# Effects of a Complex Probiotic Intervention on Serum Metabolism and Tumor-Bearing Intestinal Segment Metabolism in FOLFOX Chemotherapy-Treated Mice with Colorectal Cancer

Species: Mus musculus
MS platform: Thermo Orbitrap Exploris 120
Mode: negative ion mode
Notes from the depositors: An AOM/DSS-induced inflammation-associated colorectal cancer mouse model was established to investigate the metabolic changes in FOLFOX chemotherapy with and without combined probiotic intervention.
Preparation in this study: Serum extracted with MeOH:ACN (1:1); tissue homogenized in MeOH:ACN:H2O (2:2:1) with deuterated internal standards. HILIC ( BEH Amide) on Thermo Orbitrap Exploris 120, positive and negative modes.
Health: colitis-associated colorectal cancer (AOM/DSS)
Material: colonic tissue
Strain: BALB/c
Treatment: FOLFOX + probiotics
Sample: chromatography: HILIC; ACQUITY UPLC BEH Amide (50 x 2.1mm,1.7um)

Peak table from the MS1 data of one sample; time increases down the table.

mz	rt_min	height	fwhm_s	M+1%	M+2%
303.080	2.56	2.2e5	3	-	-
322.076	2.56	1.9e5	3	-	-
300.105	2.56	1.9e5	3	-	-
368.005	2.56	1.8e5	26	-	-
266.041	2.56	7.2e4	8	-	-
344.957	2.56	5.3e4	22	-	-
262.954	2.57	1.4e5	25	-	-
425.039	2.57	7.6e4	4	-	-
360.116	2.57	6.9e4	3	-	-
96.969	2.57	5.6e4	47	-	-
99.006	2.58	3.1e5	36	-	-
254.220	2.58	1.4e5	132	-	-
102.056	2.58	1.0e5	3	-	-
363.091	2.58	7.6e4	3	-	-
416.971	2.59	6.8e4	14	-	-
179.066	2.59	6.6e4	3	-	-
235.075	2.60	8.4e4	3	-	-
357.060	2.60	7.3e4	5	-	-
405.076	2.60	7.1e4	5	-	-
225.993	2.60	6.7e4	33	-	-
320.996	2.60	5.8e4	14	-	-
87.020	2.61	6.4e5	21	-	-
225.108	2.61	3.8e5	3	-	-
244.082	2.61	3.7e5	4	-	-
134.047	2.61	3.3e5	23	-	-
262.092	2.61	2.7e5	4	-	-
227.139	2.61	1.8e5	4	-	-
210.016	2.61	1.7e5	5	-	-
307.098	2.61	1.5e5	5	-	-
198.089	2.61	1.2e5	3	-	-
278.087	2.61	1.2e5	5	-	-
304.124	2.61	1.1e5	4	-	-
189.066	2.61	1.1e5	4	-	-
208.118	2.61	9.6e4	3	-	-
119.016	2.61	8.9e4	54	-	-
267.232	2.61	7.9e4	68	-	-
238.994	2.61	7.5e4	10	-	-
269.211	2.61	7.1e4	122	-	-
177.990	2.61	6.5e4	6	-	-
260.077	2.61	5.0e4	3	-	-
484.105	2.61	5.0e4	5	-	-
348.126	2.63	4.2e5	3	-	-
293.207	2.63	2.0e5	3	-	-
347.142	2.63	1.3e5	3	-	-
236.105	2.63	6.5e4	17	-	-
352.211	2.63	5.2e4	36	-	-
446.134	2.63	5.0e4	4	-	-
138.042	2.64	6.7e5	4	-	-
364.086	2.64	4.6e5	3	16	-
468.169	2.64	2.8e5	3	-	-
264.034	2.64	2.6e5	4	-	-
266.025	2.64	2.3e5	4	-	-
183.028	2.64	2.2e5	4	-	-
282.982	2.64	2.2e5	4	-	-
96.020	2.64	2.0e5	6	-	-
223.019	2.64	1.8e5	33	-	-
467.185	2.64	1.7e5	3	-	-
263.050	2.64	1.7e5	4	-	-
339.036	2.64	1.5e5	4	-	-
387.052	2.64	1.3e5	3	-	-
164.021	2.64	1.2e5	4	-	-
386.068	2.64	1.0e5	2	-	-
445.131	2.64	8.5e4	3	-	-
525.119	2.64	8.1e4	3	-	-
509.143	2.64	7.6e4	4	-	-
503.140	2.64	7.5e4	3	-	-
280.008	2.64	7.4e4	3	-	-
346.035	2.64	7.3e4	10	-	-
362.011	2.64	7.0e4	3	-	-
364.985	2.64	5.3e4	3	-	-
241.968	2.64	5.2e4	8	-	-
267.008	2.65	5.7e5	7	-	-
340.020	2.65	2.6e5	6	-	-
324.042	2.65	1.9e5	6	-	-
422.022	2.65	1.2e5	7	-	-
323.058	2.65	1.2e5	4	-	-
281.998	2.65	1.1e5	4	-	-
342.994	2.65	9.2e4	7	-	-
421.037	2.65	7.1e4	3	-	-
327.017	2.65	6.7e4	8	-	-
204.013	2.65	6.5e4	6	-	-
519.998	2.65	6.2e4	5	-	-
437.997	2.65	5.6e4	6	-	-
367.959	2.65	5.5e4	5	-	-
405.061	2.65	5.0e4	4	-	-
272.061	2.66	1.3e5	12	-	-
157.994	2.66	9.4e4	36	-	-
406.045	2.66	8.7e4	7	-	-
301.129	2.66	7.8e4	3	-	-
487.079	2.66	7.6e4	7	-	-
165.005	2.66	6.6e4	6	-	-
471.104	2.66	5.4e4	7	-	-
299.072	2.67	1.2e5	6	-	-
424.996	2.67	7.8e4	6	-	-
504.023	2.67	7.0e4	8	-	-
127.026	2.67	5.4e4	39	-	-
544.115	2.67	5.2e4	7	-	-
219.047	2.68	1.7e5	6	-	-
301.979	2.69	3.5e5	9	-	-
130.050	2.69	1.8e5	3	-	-
481.957	2.69	1.5e5	8	-	-
156.052	2.69	1.0e5	6	-	-
197.042	2.69	8.3e4	26	-	-
300.009	2.69	8.3e4	8	-	-
484.932	2.69	7.9e4	7	-	-
468.956	2.69	7.2e4	7	-	-
494.957	2.69	7.0e4	8	-	-
464.009	2.69	5.8e4	8	-	-
181.071	2.71	3.1e5	4	-	-
119.946	2.71	1.8e5	8	-	-
176.980	2.71	1.7e5	8	-	-
244.066	2.71	1.3e5	4	-	-
121.944	2.71	6.3e4	6	-	-
129.030	2.71	5.8e4	21	-	-
356.962	2.71	5.5e4	6	-	-
386.955	2.71	5.2e4	6	-	-
314.979	2.72	2.0e5	23	-	-
361.010	2.72	1.4e5	8	-	-
305.022	2.72	7.4e4	29	-	-
166.983	2.72	7.0e4	36	-	-
545.011	2.72	6.6e4	6	-	-
497.932	2.72	6.6e4	7	-	-
194.955	2.72	5.9e4	7	-	-
173.104	2.72	5.5e4	21	-	-
290.054	2.73	3.4e5	3	-	-
234.975	2.73	2.4e5	18	-	-
306.032	2.73	1.9e5	3	-	-
230.046	2.73	1.8e5	3	-	-
233.021	2.73	1.7e5	3	-	-
372.057	2.73	1.2e5	3	-	-
388.033	2.73	1.2e5	3	-	-
293.029	2.73	8.5e4	3	-	-
317.953	2.73	8.1e4	34	-	-
450.007	2.73	8.0e4	7	-	-
470.035	2.73	7.1e4	3	-	-
367.027	2.73	5.9e4	7	-	-
530.044	2.73	5.5e4	3	-	-
286.002	2.74	3.6e5	8	18	14
396.981	2.74	2.9e5	9	-	-
368.005	2.74	2.0e5	8	21	-
399.955	2.74	1.7e5	8	-	-
258.145	2.74	1.2e5	7	-	-
148.970	2.74	8.8e4	8	-	-
304.954	2.74	5.7e4	7	-	-
143.991	2.75	7.0e5	44	-	-
343.036	2.75	6.0e5	9	34	32
381.006	2.75	5.5e5	9	14	-
441.016	2.75	4.6e5	8	27	18
365.030	2.75	4.6e5	8	-	-
174.992	2.75	3.5e5	24	-	-
173.092	2.75	3.4e5	3	-	-
235.973	2.75	2.9e5	28	-	-
463.008	2.75	2.8e5	8	-	-
383.980	2.75	2.6e5	8	16	13
478.983	2.75	2.2e5	8	-	-
425.038	2.75	2.2e5	8	46	30
346.010	2.75	1.9e5	8	35	35
447.033	2.75	1.4e5	8	48	-
377.965	2.75	1.2e5	8	-	-
541.967	2.75	1.2e5	6	-	-
620.996	2.75	9.9e4	6	-	-
428.013	2.75	8.8e4	6	-	-
599.004	2.75	7.8e4	6	-	-
412.955	2.75	7.8e4	8	-	-
178.977	2.75	7.3e4	8	-	-
300.999	2.75	7.1e4	8	-	-
547.985	2.75	6.4e4	6	-	-
472.967	2.75	6.0e4	7	-	-
334.968	2.75	5.7e4	23	-	-
141.011	2.75	5.2e4	22	-	-
636.971	2.75	5.1e4	6	-	-
374.991	2.76	4.0e5	8	12	-
187.108	2.76	3.6e5	4	-	-
361.988	2.76	3.4e5	8	17	16
215.032	2.76	3.1e5	5	-	-
456.992	2.76	2.6e5	8	-	-
523.018	2.76	2.3e5	8	36	25
538.993	2.76	2.1e5	8	29	24
220.995	2.76	1.9e5	19	-	-
443.990	2.76	1.8e5	8	28	22
465.982	2.76	1.8e5	8	19	-
192.958	2.76	1.7e5	8	-	-
525.991	2.76	1.2e5	6	-	-
379.002	2.76	1.0e5	8	-	-
236.970	2.76	9.9e4	27	-	-
364.962	2.76	8.0e4	7	-	-
605.020	2.76	7.8e4	6	-	-
560.986	2.76	7.2e4	7	-	-
563.959	2.76	7.0e4	7	-	-
195.932	2.76	6.6e4	7	-	-
583.026	2.76	6.6e4	6	-	-
235.953	2.76	6.5e4	6	-	-
622.964	2.76	6.4e4	6	-	-
606.987	2.76	5.7e4	6	-	-
704.967	2.76	5.0e4	5	-	-
203.103	2.77	1.9e5	4	-	-
135.031	2.77	1.4e5	65	-	-
363.997	2.79	6.3e5	2	-	-
348.020	2.79	6.1e5	3	-	-
224.958	2.79	4.1e5	3	-	-
284.970	2.79	4.1e5	2	-	-
445.999	2.79	2.7e5	3	-	-
157.035	2.79	6.7e4	35	-	-
305.248	2.80	5.0e5	79	22	-
328.235	2.80	1.8e5	63	-	-
227.066	2.80	8.8e4	10	-	-
301.216	2.80	7.6e4	40	-	-
336.060	2.80	7.5e4	10	-	-
332.266	2.80	6.3e4	57	-	-
387.106	2.81	5.8e5	5	-	-
912.044	2.81	5.8e5	3	30	41
773.051	2.81	4.5e5	3	24	17
1146.099	2.81	4.5e5	3	-	-
125.006	2.81	4.2e5	4	-	-
1037.058	2.81	4.2e5	3	-	-
374.035	2.81	3.7e5	3	-	-
187.002	2.81	3.3e5	4	-	-
144.030	2.81	3.2e5	22	-	-
403.101	2.81	2.7e5	5	-	-
1039.057	2.81	2.1e5	3	-	-
126.019	2.81	2.0e5	21	-	-
125.004	2.81	1.7e5	4	-	-
364.090	2.81	1.6e5	5	-	-
134.894	2.81	1.6e5	14	-	-
338.011	2.81	1.5e5	5	-	-
1041.056	2.81	1.4e5	3	-	-
316.033	2.81	1.4e5	5	-	-
1184.049	2.81	1.3e5	3	55	-
329.248	2.81	1.3e5	49	-	-
628.057	2.81	1.2e5	3	-	-
199.072	2.81	1.2e5	3	-	-
430.069	2.81	1.2e5	4	-	-
223.932	2.81	1.1e5	3	-	-
161.913	2.81	6.2e4	10	-	-
136.891	2.81	6.1e4	14	-	-
79.957	2.82	5.5e5	5	-	-
284.266	2.82	3.9e5	131	-	-
648.036	2.82	3.3e5	3	-	-
664.014	2.82	2.7e5	3	-	-
918.048	2.82	2.3e5	3	-	-
1059.036	2.82	2.1e5	3	-	-
1043.062	2.82	2.0e5	3	-	-
433.068	2.82	1.1e5	4	-	-
522.019	2.82	7.7e4	5	-	-
206.030	2.82	6.7e4	8	-	-
105.019	2.82	6.0e4	39	-	-
809.009	2.83	4.0e5	5	-	-
793.034	2.83	3.4e5	5	31	50
934.023	2.83	3.1e5	4	-	-
539.000	2.83	2.6e5	4	-	-
181.028	2.83	2.2e5	4	-	-
205.064	2.83	1.9e5	2	-	-
699.967	2.83	1.5e5	5	-	-
811.004	2.83	1.4e5	5	-	-
956.001	2.83	1.4e5	4	-	-
166.029	2.83	1.3e5	3	-	-
244.129	2.83	8.8e4	5	-	-
273.065	2.83	8.6e4	26	-	-
464.106	2.83	8.5e4	5	-	-
226.082	2.83	7.1e4	10	-	-
603.008	2.83	6.9e4	4	-	-
292.034	2.83	6.8e4	5	-	-
116.025	2.83	5.8e4	58	-	-
765.981	2.83	5.5e4	4	-	-
642.090	2.83	5.2e4	50	-	-
558.979	2.84	7.0e5	5	15	29
683.996	2.84	4.4e5	5	-	-
543.001	2.84	4.3e5	5	30	47
493.983	2.84	3.9e5	5	-	-
478.007	2.84	3.7e5	5	23	29
304.069	2.84	3.3e5	5	-	-
367.104	2.84	3.0e5	3	-	-
668.022	2.84	2.6e5	5	33	42
574.954	2.84	2.5e5	5	-	-
705.974	2.84	2.3e5	3	-	-
830.988	2.84	2.1e5	3	-	-
685.987	2.84	1.7e5	5	-	-
307.263	2.84	1.5e5	64	-	-
846.961	2.84	1.5e5	3	-	-
689.998	2.84	1.4e5	5	-	-
721.949	2.84	1.4e5	5	-	-
553.993	2.84	1.4e5	5	-	-
309.279	2.84	1.3e5	79	-	-
509.958	2.84	1.3e5	4	-	-
815.013	2.84	1.1e5	5	-	-
832.982	2.84	1.1e5	5	-	-
618.985	2.84	1.1e5	5	-	-
495.979	2.84	1.0e5	5	-	-
283.255	2.84	1.0e5	98	-	-
576.952	2.84	1.0e5	5	-	-
419.994	2.84	8.6e4	5	-	-
430.953	2.84	8.1e4	4	-	-
625.004	2.84	8.0e4	5	-	-
143.034	2.84	7.4e4	14	-	-
504.977	2.84	7.3e4	7	-	-
356.170	2.84	6.8e4	9	-	-
327.232	2.85	7.1e5	81	-	-
179.055	2.85	5.6e5	12	-	-
333.986	2.85	5.5e5	4	15	19
417.999	2.85	5.4e5	4	-	-
433.973	2.85	5.0e5	4	-	-
428.990	2.85	4.8e5	5	14	-
413.014	2.85	4.2e5	5	26	-
349.963	2.85	3.1e5	5	-	-
221.983	2.85	2.3e5	10	-	-
580.969	2.85	2.0e5	5	-	-
496.957	2.85	1.9e5	7	-	-
480.981	2.85	1.7e5	3	-	-
444.965	2.85	1.7e5	5	-	-
488.999	2.85	1.7e5	5	-	-
353.005	2.85	1.6e5	5	-	-
640.978	2.85	1.4e5	5	-	-
368.979	2.85	1.4e5	5	-	-
271.967	2.85	1.3e5	7	-	-
113.024	2.85	1.3e5	5	-	-
449.947	2.85	1.2e5	6	-	-
564.996	2.85	1.1e5	6	-	-
596.943	2.85	1.0e5	5	-	-
435.970	2.85	9.2e4	7	-	-
308.055	2.85	9.0e4	8	-	-
175.035	2.85	8.8e4	6	-	-
656.953	2.85	8.4e4	5	-	-
217.028	2.85	7.6e4	4	-	-
560.010	2.85	7.2e4	3	-	-
310.995	2.85	6.8e4	4	-	-
578.960	2.85	6.8e4	3	-	-
247.989	2.85	6.3e4	14	-	-
180.016	2.85	5.2e4	19	-	-
209.948	2.86	5.4e5	5	15	16
275.031	2.86	3.9e5	3	-	-
331.263	2.86	2.3e5	89	-	-
215.032	2.86	2.2e5	5	-	-
355.980	2.86	1.9e5	4	-	-
431.965	2.86	1.6e5	5	-	-
302.072	2.86	1.6e5	10	-	-
163.999	2.86	1.5e5	9	-	-
402.087	2.86	1.2e5	10	-	-
240.035	2.86	1.1e5	10	-	-
371.954	2.86	1.1e5	4	-	-
495.017	2.86	1.1e5	4	-	-
269.248	2.86	9.9e4	124	-	-
518.950	2.86	9.8e4	4	-	-
254.062	2.86	9.6e4	14	-	-
571.001	2.86	8.6e4	5	-	-
643.953	2.86	8.4e4	3	-	-
284.061	2.86	6.2e4	8	-	-
303.986	2.86	6.0e4	6	-	-
329.027	2.86	5.9e4	3	-	-
659.928	2.86	5.4e4	3	-	-
363.997	2.88	5.6e5	7	12	15
348.021	2.88	5.6e5	7	22	16
268.992	2.88	3.7e5	6	16	-
284.970	2.88	3.7e5	7	-	-
213.012	2.88	2.8e5	3	-	-
258.082	2.88	2.7e5	3	13	-
424.006	2.88	2.6e5	6	23	21
510.992	2.88	1.8e5	5	-	-
270.046	2.88	1.8e5	3	-	-
379.972	2.88	1.8e5	7	-	-
286.023	2.88	1.7e5	3	-	-
415.988	2.88	1.3e5	4	-	-
210.037	2.88	1.3e5	3	-	-
274.060	2.88	1.2e5	3	-	-
443.114	2.88	1.1e5	5	-	-
288.012	2.88	9.9e4	6	-	-
526.968	2.88	9.1e4	4	-	-
529.942	2.88	8.0e4	3	-	-
244.082	2.88	6.5e4	6	-	-
198.074	2.88	6.4e4	3	-	-
112.015	2.88	6.2e4	10	-	-
534.924	2.88	6.2e4	3	-	-
181.047	2.88	6.0e4	8	-	-
173.056	2.88	6.0e4	23	-	-
230.015	2.88	5.8e4	8	-	-
447.940	2.88	5.1e4	3	-	-
167.020	2.89	6.8e5	10	-	-
224.958	2.89	4.6e5	6	-	-
217.082	2.89	2.9e5	3	-	-
430.024	2.89	1.8e5	6	19	-
408.029	2.89	1.6e5	10	29	23
267.145	2.89	1.4e5	4	-	-
439.984	2.89	1.1e5	10	-	-
287.944	2.89	9.1e4	6	-	-
513.967	2.89	9.1e4	5	-	-
267.008	2.89	8.8e4	6	-	-
426.981	2.89	7.8e4	4	-	-
127.026	2.89	7.0e4	10	-	-
370.015	2.89	7.0e4	4	-	-
592.994	2.89	6.7e4	3	-	-
382.947	2.89	6.7e4	5	-	-
608.969	2.89	5.1e4	3	-	-
445.999	2.90	2.6e5	6	19	18
366.972	2.90	2.1e5	6	-	-
350.995	2.90	1.8e5	6	-	-
506.009	2.90	1.5e5	6	35	-
461.974	2.90	1.5e5	6	-	-
448.974	2.90	1.3e5	5	-	-
528.002	2.90	1.3e5	5	-	-
464.949	2.90	9.9e4	5	-	-
521.985	2.90	9.4e4	6	-	-
